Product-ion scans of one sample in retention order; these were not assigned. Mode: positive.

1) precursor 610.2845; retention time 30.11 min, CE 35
moz: [174.1159, 195.0682, 224.1003, 236.1408, 336.1429, 365.2364, 366.3220, 368.1851, 369.2245, 397.2275, 398.2004, 404.2148, 413.2978, 434.2108, 436.0463, 437.1102, 448.1619, 449.1540, 577.1830, 578.2032, 591.2778, 592.2391]
rel: [3, 18, 3, 10, 2, 13, 5, 12, 2, 100, 26, 2, 2, 3, 11, 3, 99, 23, 22, 10, 2, 3]

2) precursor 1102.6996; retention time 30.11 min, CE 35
moz: [339.2455, 340.2760, 357.1582, 372.2504, 391.2520, 485.3891, 486.2789, 487.3130, 504.2711, 505.4940, 514.2429, 536.2933, 537.0419, 607.2024, 608.3197, 632.3243, 633.1903, 647.2459, 648.3508, 665.1572, 666.1776, 746.4276, 834.6016, 875.3295, 892.6614, 893.5935, 970.8912, 971.5881, 989.2954, 1044.2446, 1083.2795, 1084.4944]
rel: [6, 2, 2, 2, 4, 14, 20, 6, 6, 3, 5, 2, 2, 8, 11, 3, 6, 21, 25, 67, 100, 5, 4, 3, 15, 4, 3, 8, 9, 27, 2, 38]

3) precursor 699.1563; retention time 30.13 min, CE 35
moz: [260.0709, 299.1364, 314.0896, 331.0245, 332.1313, 335.0536, 347.0883, 353.0186]
rel: [9, 2, 4, 6, 4, 2, 100, 14]

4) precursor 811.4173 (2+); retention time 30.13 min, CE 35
moz: [308.1233, 421.1630, 439.1745, 456.2552, 538.2487, 657.2117, 666.0650, 666.9059, 671.2426, 671.9919, 680.0595, 680.9407, 722.6944, 723.5513, 727.2811, 728.0478, 736.2579, 736.9271, 737.7984, 780.4258, 788.0610, 788.8138, 793.1870, 793.9238, 994.3677, 995.3329, 1065.3755, 1066.3694, 1067.5391, 1137.3455, 1164.4668, 1165.4119, 1166.5076, 1221.4342, 1222.4760, 1223.5221]
rel: [5, 2, 3, 2, 3, 2, 38, 5, 3, 2, 100, 17, 29, 5, 4, 9, 80, 98, 3, 4, 23, 5, 12, 6, 6, 4, 15, 12, 3, 3, 30, 23, 7, 15, 13, 4]

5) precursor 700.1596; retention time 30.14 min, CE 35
moz: [260.0801, 261.1251, 289.0724, 314.0433, 315.0684, 331.0690, 332.0884, 334.9799, 347.0717, 348.0887, 352.9961, 354.0121]
rel: [9, 4, 2, 5, 3, 7, 7, 2, 100, 44, 14, 5]

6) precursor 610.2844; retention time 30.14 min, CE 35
moz: [174.0942, 192.2150, 195.1556, 224.2166, 236.1021, 348.3323, 365.1608, 366.1984, 368.1994, 369.1917, 380.2373, 397.1591, 398.1642, 404.2014, 434.1375, 436.2807, 437.2854, 448.1890, 449.2250, 577.2466, 578.2543, 591.3154, 592.2645]
rel: [3, 2, 17, 2, 8, 2, 13, 5, 10, 3, 2, 94, 25, 2, 2, 11, 3, 100, 23, 25, 8, 2, 2]

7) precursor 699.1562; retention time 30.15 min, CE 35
moz: [260.0714, 314.1760, 331.0722, 332.1450, 335.0905, 347.0590, 353.0273]
rel: [9, 5, 6, 4, 3, 100, 12]

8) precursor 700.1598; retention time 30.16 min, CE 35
moz: [260.0760, 261.0856, 314.1109, 331.0781, 332.1070, 335.0757, 347.1100, 348.0871, 353.0216, 354.0925]
rel: [9, 2, 4, 6, 5, 2, 100, 20, 13, 2]

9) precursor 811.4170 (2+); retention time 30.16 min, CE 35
moz: [308.3113, 456.2649, 665.7974, 666.4947, 680.0799, 680.9904, 722.6730, 723.4780, 727.6133, 728.3687, 736.5666, 737.4108, 780.2736, 787.8359, 788.4806, 793.0438, 793.9125, 994.3445, 995.4372, 1065.4033, 1066.4189, 1164.4265, 1165.4088, 1166.5157, 1221.3950, 1222.4281, 1223.5402]
rel: [3, 2, 11, 18, 76, 16, 20, 4, 7, 2, 100, 23, 3, 9, 13, 7, 5, 4, 4, 9, 7, 20, 16, 5, 10, 9, 3]

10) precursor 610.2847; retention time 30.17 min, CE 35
moz: [174.0994, 192.1760, 195.1270, 224.2266, 236.1942, 336.1577, 365.2344, 366.2889, 368.1376, 397.2233, 398.2861, 434.2500, 436.0679, 437.2018, 448.1839, 449.2214, 577.2006, 578.2839, 592.2166]
rel: [3, 3, 16, 3, 9, 3, 13, 5, 12, 95, 22, 3, 13, 2, 100, 20, 22, 9, 4]

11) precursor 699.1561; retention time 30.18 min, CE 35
moz: [260.0777, 289.0952, 299.0863, 314.0720, 331.0707, 332.2040, 335.1213, 347.0563, 353.0234]
rel: [8, 2, 2, 5, 6, 4, 2, 100, 12]

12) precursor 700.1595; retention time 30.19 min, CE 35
moz: [260.0970, 261.1513, 299.0600, 314.1133, 315.2028, 317.1394, 331.0254, 332.0618, 335.0458, 347.1289, 348.1946, 352.9535, 354.0541]
rel: [9, 3, 2, 4, 2, 2, 6, 6, 2, 100, 32, 13, 4]

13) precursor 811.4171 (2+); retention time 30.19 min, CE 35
moz: [308.2333, 421.1255, 666.1201, 666.8891, 671.2057, 680.0440, 680.9102, 713.7275, 714.7545, 722.6790, 727.7856, 728.4720, 736.5453, 737.4037, 788.1216, 788.9391, 793.1144, 793.9031, 994.3853, 995.3807, 1065.3904, 1066.3970, 1164.4155, 1165.4116, 1166.5133, 1221.4772, 1222.4222, 1223.4111]
rel: [5, 2, 24, 6, 3, 75, 17, 2, 3, 21, 5, 3, 100, 21, 19, 5, 10, 3, 5, 4, 9, 7, 19, 17, 5, 10, 10, 3]

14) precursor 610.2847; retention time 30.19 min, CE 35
moz: [174.1495, 192.1797, 195.1458, 224.2192, 236.1717, 336.1878, 337.2501, 348.2802, 365.2034, 366.1940, 368.1686, 369.3292, 397.2070, 398.2173, 434.2203, 436.1315, 437.2269, 448.2217, 449.2162, 577.2283, 578.2192, 591.2236, 592.2254]
rel: [4, 2, 17, 3, 9, 3, 2, 2, 14, 6, 11, 2, 99, 28, 2, 14, 3, 100, 26, 24, 9, 2, 3]

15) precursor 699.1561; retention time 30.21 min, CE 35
moz: [260.1497, 271.0478, 289.1509, 299.1178, 314.1196, 331.1284, 332.0671, 347.0874, 353.0425]
rel: [10, 2, 2, 2, 5, 6, 3, 100, 14]

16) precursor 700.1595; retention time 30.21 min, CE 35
moz: [260.0492, 261.0902, 289.1359, 299.0526, 314.0123, 331.1014, 332.0883, 334.9614, 347.0416, 348.0658, 353.0479, 354.1409]
rel: [10, 3, 2, 2, 4, 6, 6, 3, 100, 38, 15, 4]

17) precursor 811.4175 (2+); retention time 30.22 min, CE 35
moz: [308.1712, 421.2462, 439.2299, 538.2347, 611.5281, 626.2578, 657.3799, 665.7225, 666.4442, 680.0102, 680.9029, 681.8554, 722.6185, 723.4293, 727.6294, 728.3211, 736.2056, 736.9450, 737.9476, 780.4305, 788.1246, 788.9175, 793.1635, 793.9802, 994.4350, 995.3581, 996.4687, 1065.3881, 1066.4519, 1067.3252, 1164.4712, 1165.4697, 1166.4498, 1221.4492, 1222.4185, 1223.4431]
rel: [4, 3, 2, 4, 2, 3, 3, 16, 24, 86, 21, 2, 29, 6, 8, 3, 71, 100, 3, 3, 24, 7, 11, 6, 7, 5, 2, 13, 11, 3, 25, 23, 7, 15, 13, 5]

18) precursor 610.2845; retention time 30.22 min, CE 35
moz: [174.2204, 192.2432, 195.1234, 196.1542, 224.1156, 236.1575, 336.2301, 348.2692, 365.2433, 366.2204, 368.1965, 369.3209, 397.2104, 398.2296, 404.1216, 434.2803, 436.0967, 437.1860, 448.1469, 449.1836, 577.1368, 578.1878, 591.2298, 592.2144]
rel: [4, 2, 18, 2, 3, 11, 2, 2, 13, 5, 12, 3, 94, 25, 2, 3, 13, 2, 100, 22, 22, 9, 2, 3]

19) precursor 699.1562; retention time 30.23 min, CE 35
moz: [260.1339, 289.1125, 299.0486, 314.1242, 331.0629, 332.0674, 335.0240, 347.0725, 352.9948]
rel: [9, 2, 2, 5, 6, 4, 3, 100, 13]

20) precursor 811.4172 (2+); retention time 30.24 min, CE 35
moz: [308.1696, 439.1865, 456.2620, 538.0602, 666.1052, 667.0432, 671.0982, 679.8028, 680.4235, 681.4297, 722.3461, 722.9664, 727.7496, 728.5564, 736.5894, 737.4396, 780.3311, 787.8042, 788.5411, 793.2265, 794.0422, 994.3076, 995.3311, 1065.3711, 1066.4246, 1067.4363, 1136.5984, 1164.4307, 1165.4473, 1166.4548, 1221.4604, 1222.5300, 1223.4451]
rel: [3, 2, 2, 2, 24, 3, 2, 31, 48, 3, 9, 12, 6, 3, 100, 17, 3, 7, 11, 11, 3, 4, 2, 8, 7, 2, 2, 19, 16, 5, 12, 9, 2]

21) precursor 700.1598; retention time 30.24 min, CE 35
moz: [260.0574, 261.1630, 313.9459, 331.1196, 332.1075, 335.0076, 347.0490, 348.0515, 353.0555, 354.1061]
rel: [8, 3, 6, 6, 5, 2, 100, 23, 14, 4]

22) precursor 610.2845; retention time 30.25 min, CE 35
moz: [174.1623, 195.1110, 224.2096, 236.2253, 336.1923, 365.1898, 366.2899, 368.0946, 369.2130, 397.2004, 398.1426, 434.1814, 436.1328, 437.1631, 448.2015, 449.1819, 577.2245, 578.3125, 591.4130, 592.3046]
rel: [4, 19, 3, 9, 2, 14, 6, 12, 3, 93, 27, 2, 14, 3, 100, 25, 22, 9, 3, 4]

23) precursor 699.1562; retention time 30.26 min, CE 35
moz: [260.0794, 289.1008, 299.1002, 314.0845, 331.0852, 332.1382, 335.1131, 347.0912, 353.0121]
rel: [9, 2, 2, 5, 6, 4, 2, 100, 12]

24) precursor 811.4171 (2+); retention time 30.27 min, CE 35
moz: [308.0864, 421.2157, 666.1086, 666.9461, 671.5224, 679.7064, 680.4837, 682.0455, 722.6695, 723.4806, 727.7156, 728.3769, 736.2859, 736.9288, 737.8598, 780.3455, 788.1718, 789.0226, 793.6904, 994.3527, 995.3771, 1065.3835, 1066.3928, 1164.4435, 1165.4690, 1166.4812, 1221.4688, 1222.4131, 1223.5056, 1358.3947, 1359.5966]
rel: [3, 2, 25, 7, 5, 29, 57, 2, 18, 3, 4, 3, 48, 100, 4, 3, 15, 4, 8, 5, 4, 8, 9, 18, 17, 7, 8, 12, 3, 2, 2]

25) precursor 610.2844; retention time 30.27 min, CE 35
moz: [192.1975, 195.0661, 224.2096, 236.2288, 336.1264, 348.0431, 365.1902, 366.3126, 368.1073, 369.0951, 380.2379, 397.2275, 398.2914, 404.1371, 413.2799, 434.2177, 436.0756, 437.1677, 448.1811, 449.2356, 577.2048, 578.2937, 592.2542]
rel: [2, 18, 3, 10, 3, 3, 16, 4, 11, 3, 3, 99, 26, 2, 2, 3, 14, 2, 100, 23, 25, 10, 3]

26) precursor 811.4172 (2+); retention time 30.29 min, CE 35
moz: [308.2379, 538.2158, 666.0947, 666.9759, 680.0422, 680.9094, 722.3162, 723.0571, 727.7053, 728.5877, 736.5480, 737.4305, 788.1005, 788.9764, 793.0863, 793.9526, 994.2801, 995.3662, 1065.3145, 1066.3887, 1164.4484, 1165.4664, 1166.5405, 1221.4670, 1222.5265, 1223.4944]
rel: [3, 2, 21, 4, 63, 14, 7, 13, 5, 3, 100, 16, 14, 4, 6, 5, 4, 4, 8, 6, 19, 13, 3, 9, 8, 2]

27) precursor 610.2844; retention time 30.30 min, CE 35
moz: [174.1207, 192.1652, 195.1148, 224.1026, 236.2195, 336.1649, 365.1620, 366.2004, 368.1909, 397.1791, 398.2044, 404.2581, 413.3607, 434.1981, 436.1205, 437.1956, 448.1567, 449.2311, 577.1833, 578.2557, 591.2597, 592.3022]
rel: [3, 2, 19, 3, 9, 3, 13, 5, 11, 97, 23, 2, 2, 3, 14, 3, 100, 24, 22, 9, 3, 3]

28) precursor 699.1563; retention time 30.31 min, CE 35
moz: [260.0958, 289.0121, 314.0665, 331.0843, 332.0639, 335.1337, 347.0938, 353.0748]
rel: [10, 2, 4, 6, 3, 2, 100, 11]

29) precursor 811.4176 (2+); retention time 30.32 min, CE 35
moz: [308.3215, 456.2150, 666.0356, 666.9134, 671.5231, 680.0352, 680.9232, 722.6414, 723.3961, 727.7474, 736.5461, 737.4725, 788.0567, 788.8900, 793.1619, 794.0701, 994.3682, 995.3932, 1065.3710, 1066.3987, 1164.4844, 1165.4799, 1166.5925, 1221.4435, 1222.4846, 1223.4570]
rel: [4, 2, 18, 5, 3, 57, 11, 16, 3, 6, 100, 15, 15, 4, 6, 3, 5, 3, 8, 6, 21, 13, 5, 8, 9, 3]

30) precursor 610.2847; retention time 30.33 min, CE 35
moz: [174.0881, 192.1272, 195.0676, 224.1583, 236.1474, 336.0704, 348.1058, 365.2372, 366.3308, 368.1774, 369.1724, 397.2361, 398.1975, 413.2363, 434.1326, 436.1870, 437.2565, 448.1646, 449.1690, 577.2315, 578.2919, 591.2919, 592.2390]
rel: [3, 3, 18, 3, 9, 3, 3, 13, 5, 12, 2, 100, 21, 2, 3, 11, 2, 98, 20, 23, 9, 2, 3]

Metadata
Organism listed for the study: Spinacia oleracea
Acquired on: LTQ-FT (Thermo Fisher Scientific)
Sample: treatment: no film; tissue: leaf; organism: Spinacia oleracea; cultivar: Nihon
Repository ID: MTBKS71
